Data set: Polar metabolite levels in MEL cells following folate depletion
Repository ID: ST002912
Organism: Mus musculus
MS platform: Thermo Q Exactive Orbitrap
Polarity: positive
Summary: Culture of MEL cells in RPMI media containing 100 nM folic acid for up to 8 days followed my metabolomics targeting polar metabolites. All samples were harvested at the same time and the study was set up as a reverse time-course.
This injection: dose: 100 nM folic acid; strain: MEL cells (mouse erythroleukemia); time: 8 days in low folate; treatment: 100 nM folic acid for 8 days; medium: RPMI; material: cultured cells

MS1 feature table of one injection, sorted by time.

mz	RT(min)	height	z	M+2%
256.983	17.86	5.7e4	-	-
221.017	17.96	6.0e4	-	-
233.967	17.99	1.0e5	-	-
297.960	17.99	7.7e4	-	-
102.055	18.01	8.9e4	-	-
143.040	18.04	5.7e5	-	-
250.994	18.04	6.5e4	-	-
197.017	18.14	2.1e5	-	-
273.960	18.19	1.3e5	-	-
102.013	18.19	8.7e4	-	-
198.001	18.24	1.4e5	-	-
152.047	18.29	7.4e5	-	-
374.903	18.29	1.5e5	-	-
174.001	18.39	9.3e4	-	-
181.939	18.44	8.7e4	-	-
296.926	18.57	1.3e5	-	-
120.024	18.57	8.6e4	-	-
145.019	18.57	5.7e4	-	-
157.134	18.59	1.9e5	-	-
119.040	18.59	1.3e5	-	-
362.898	18.62	6.4e4	-	-
218.949	18.69	8.0e4	-	-
147.168	18.72	4.3e5	-	-
250.051	18.79	1.0e5	-	-
258.110	18.79	6.4e4	-	-
162.929	18.84	2.0e5	-	-
184.920	18.84	9.3e4	-	-
147.162	18.84	7.3e4	-	-
166.951	18.84	6.2e4	-	-
140.971	18.86	6.6e5	-	-
180.964	18.86	3.2e5	-	-
128.904	18.86	8.8e4	-	-
129.001	18.86	5.8e4	-	-
256.058	18.89	8.4e4	-	-
206.943	18.91	2.9e5	-	-
186.944	18.91	9.1e4	-	-
128.945	18.94	2.9e5	-	-
128.944	18.94	2.2e5	-	-
440.828	18.94	6.2e4	-	-
296.051	18.94	5.9e4	-	-
358.880	18.94	5.7e4	-	-
312.907	18.96	2.5e5	-	-
378.905	18.96	1.2e5	-	-
84.963	18.96	1.1e5	-	-
263.146	18.96	7.8e4	-	-
116.107	18.96	7.4e4	-	-
318.880	18.96	5.9e4	-	-
128.960	18.98	5.5e5	-	-
128.914	18.98	4.4e5	-	-
286.928	18.98	2.2e5	-	-
644.340	18.98	1.9e5	-	-
582.272	18.98	1.5e5	-	-
91.742	18.98	1.3e5	-	-
550.816	18.98	1.0e5	-	-
478.834	18.98	7.9e4	-	-
334.865	18.98	6.5e4	-	-
528.834	18.98	5.9e4	-	-
467.357	18.98	5.6e4	-	-
261.130	18.99	8.6e4	-	-
234.929	19.01	4.4e5	-	-
268.893	19.01	2.2e5	-	-
444.851	19.01	2.2e5	-	-
765.739	19.01	1.4e5	-	-
250.891	19.01	1.3e5	-	-
462.877	19.01	8.8e4	-	-
319.895	19.01	7.0e4	-	-
300.645	19.01	6.7e4	-	-
414.374	19.01	5.8e4	-	-
396.848	19.01	5.8e4	-	-
433.882	19.01	7.1e4	-	-
168.938	19.03	2.7e5	-	-
308.885	19.03	2.2e5	-	-
488.868	19.03	2.2e5	-	-
292.876	19.03	1.2e5	-	-
72.757	19.03	1.0e5	-	-
527.886	19.05	4.5e5	-	-
128.914	19.05	4.5e5	-	-
678.783	19.05	2.9e5	-	-
686.329	19.05	2.8e5	2	-
781.803	19.05	2.6e5	-	-
888.738	19.05	2.3e5	-	-
747.829	19.05	2.2e5	-	-
675.338	19.05	2.1e5	-	-
699.795	19.05	2.0e5	-	-
510.851	19.05	1.8e5	-	-
307.895	19.05	1.7e5	-	-
274.890	19.05	1.6e5	-	-
380.848	19.05	1.2e5	-	-
718.832	19.05	1.1e5	-	-
401.898	19.05	1.0e5	-	-
467.343	19.05	8.6e4	-	-
551.339	19.05	8.3e4	-	-
340.854	19.05	8.2e4	-	-
358.881	19.05	7.9e4	-	-
531.330	19.05	7.8e4	-	-
542.822	19.06	6.9e4	-	-
234.908	19.08	7.7e5	-	-
466.855	19.08	7.1e5	-	-
234.077	19.08	5.8e5	-	-
128.992	19.08	5.4e5	-	-
398.884	19.08	5.0e5	-	-
813.775	19.08	4.9e5	-	-
793.765	19.08	4.0e5	-	-
959.757	19.08	3.9e5	-	-
465.886	19.08	3.6e5	-	-
697.320	19.08	3.4e5	-	-
572.820	19.08	3.4e5	-	-
926.783	19.08	3.4e5	-	-
531.832	19.08	3.2e5	-	-
378.879	19.08	3.2e5	-	-
298.922	19.08	3.1e5	-	-
549.869	19.08	3.0e5	1	-
381.903	19.08	2.8e5	-	-
783.776	19.08	2.5e5	-	-
792.293	19.08	2.3e5	-	-
700.766	19.08	2.3e5	-	-
647.781	19.08	2.0e5	-	-
250.949	19.08	1.7e5	-	-
194.117	19.08	1.6e5	-	-
896.284	19.08	1.5e5	-	-
546.793	19.08	1.3e5	-	-
253.923	19.08	1.3e5	-	-
72.758	19.08	1.2e5	-	-
624.830	19.08	1.2e5	-	-
812.803	19.08	1.2e5	-	-
75.199	19.08	1.1e5	-	-
524.836	19.08	8.4e4	-	-
332.868	19.08	7.2e4	-	-
272.915	19.08	7.0e4	-	-
356.855	19.08	6.7e4	-	-
842.802	19.10	6.5e5	-	-
954.683	19.10	4.3e5	-	-
129.002	19.10	2.9e5	-	-
846.744	19.10	2.6e5	-	-
970.746	19.10	2.4e5	-	-
719.303	19.10	2.3e5	-	-
876.275	19.10	2.0e5	-	-
616.814	19.10	1.8e5	-	-
845.275	19.10	1.5e5	-	-
446.813	19.10	1.4e5	-	-
487.365	19.10	1.1e5	-	-
467.357	19.10	1.0e5	-	-
329.890	19.10	9.1e4	-	-
234.905	19.12	6.4e5	-	-
823.293	19.12	3.2e5	-	-
728.321	19.12	3.2e5	-	-
235.014	19.12	1.7e5	-	-
359.922	19.12	1.6e5	-	-
356.913	19.12	1.0e5	-	-
518.366	19.12	1.0e5	-	-
480.821	19.12	9.6e4	-	-
398.841	19.12	8.0e4	-	-
414.269	19.12	7.4e4	-	-
467.842	19.12	7.3e4	-	-
340.864	19.13	2.1e5	-	-
380.853	19.13	6.2e4	-	-
866.759	19.15	5.4e5	-	-
729.792	19.15	4.8e5	-	-
621.855	19.15	4.3e5	-	-
762.765	19.15	3.5e5	-	-
870.701	19.15	3.3e5	-	-
613.339	19.15	3.1e5	-	-
644.339	19.15	3.1e5	-	-
677.311	19.15	2.8e5	-	-
865.285	19.15	2.7e5	-	-
907.777	19.15	2.6e5	-	-
466.886	19.15	2.5e5	-	-
498.357	19.15	1.9e5	-	-
759.321	19.15	1.8e5	-	-
584.311	19.15	1.5e5	-	-
422.884	19.15	1.5e5	-	-
862.810	19.15	1.5e5	-	-
214.090	19.15	1.3e5	-	-
70.754	19.15	1.2e5	-	-
73.196	19.15	1.2e5	-	-
463.873	19.15	1.1e5	-	-
423.880	19.15	1.1e5	-	-
531.329	19.15	1.0e5	-	-
77.642	19.15	9.0e4	-	-
531.814	19.15	9.1e4	-	-
603.819	19.17	7.6e5	-	-
917.767	19.17	7.1e5	-	-
499.827	19.17	7.0e5	1	-
519.839	19.17	6.9e5	-	-
937.776	19.17	6.1e5	-	-
886.764	19.17	5.5e5	-	-
442.900	19.17	5.4e5	-	-
583.810	19.17	5.4e5	-	-
393.863	19.17	5.2e5	-	-
948.765	19.17	4.8e5	-	-
771.783	19.17	4.7e5	-	-
477.846	19.17	4.7e5	-	-
855.765	19.17	4.7e5	-	-
413.873	19.17	4.3e5	-	-
740.783	19.17	4.3e5	-	-
932.702	19.17	4.3e5	-	-
781.303	19.17	4.2e5	-	-
413.860	19.17	4.2e5	-	-
663.846	19.17	4.0e5	-	-
709.782	19.17	3.9e5	-	-
